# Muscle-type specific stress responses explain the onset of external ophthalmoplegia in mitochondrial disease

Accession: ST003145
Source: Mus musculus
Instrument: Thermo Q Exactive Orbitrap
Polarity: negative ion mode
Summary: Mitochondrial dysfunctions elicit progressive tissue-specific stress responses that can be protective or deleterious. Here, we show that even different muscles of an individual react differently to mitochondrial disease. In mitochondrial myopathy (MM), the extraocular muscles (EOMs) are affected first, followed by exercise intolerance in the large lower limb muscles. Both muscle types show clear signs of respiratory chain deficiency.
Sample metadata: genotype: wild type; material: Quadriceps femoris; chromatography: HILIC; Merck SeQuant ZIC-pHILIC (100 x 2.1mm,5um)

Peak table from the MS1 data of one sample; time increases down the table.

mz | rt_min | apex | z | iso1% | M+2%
62.997 | 5.93 | 6.5e6 | - | - | -
61.006 | 5.93 | 6.3e6 | - | - | -
59.014 | 5.93 | 4.4e6 | - | - | -
103.041 | 5.93 | 9.6e5 | - | - | -
90.025 | 5.93 | 4.8e5 | - | - | -
61.988 | 5.95 | 6.2e6 | - | - | -
197.006 | 5.95 | 2.5e6 | - | - | -
101.025 | 5.95 | 8.6e5 | - | - | -
153.555 | 5.95 | 5.3e5 | - | - | -
60.981 | 5.97 | 4.7e6 | - | - | -
240.996 | 5.97 | 4.3e5 | - | - | -
262.977 | 5.99 | 8.4e5 | - | - | -
236.998 | 5.99 | 3.3e5 | - | - | -
157.013 | 6.01 | 8.2e6 | 1 | 6 | -
119.035 | 6.01 | 9.7e5 | - | - | -
219.014 | 6.01 | 6.8e5 | - | - | -
337.016 | 6.01 | 3.8e5 | - | - | -
293.052 | 6.03 | 1.1e6 | - | - | -
315.034 | 6.03 | 7.9e5 | - | - | -
146.966 | 6.05 | 1.0e6 | - | - | -
74.025 | 6.07 | 4.4e5 | - | - | -
61.006 | 6.09 | 7.3e6 | - | - | -
60.980 | 6.09 | 6.6e6 | - | - | -
116.036 | 6.09 | 1.5e6 | - | - | -
60.987 | 6.09 | 1.4e6 | - | - | -
136.035 | 6.09 | 1.2e6 | - | - | -
130.087 | 6.11 | 3.3e6 | - | - | -
145.984 | 6.11 | 3.9e5 | - | - | -
115.040 | 6.11 | 3.5e5 | - | - | -
134.023 | 6.13 | 4.6e5 | - | - | -
213.078 | 6.13 | 2.6e5 | - | - | -
193.072 | 6.15 | 1.0e6 | - | - | -
152.002 | 6.15 | 3.2e5 | - | - | -
59.025 | 6.19 | 4.5e6 | - | - | -
60.010 | 6.20 | 1.0e6 | - | - | -
128.035 | 6.22 | 4.2e6 | - | - | -
59.025 | 6.24 | 8.2e6 | - | - | -
100.986 | 6.24 | 5.9e6 | - | - | -
103.015 | 6.26 | 4.8e6 | - | - | -
166.054 | 6.28 | 1.3e6 | - | - | -
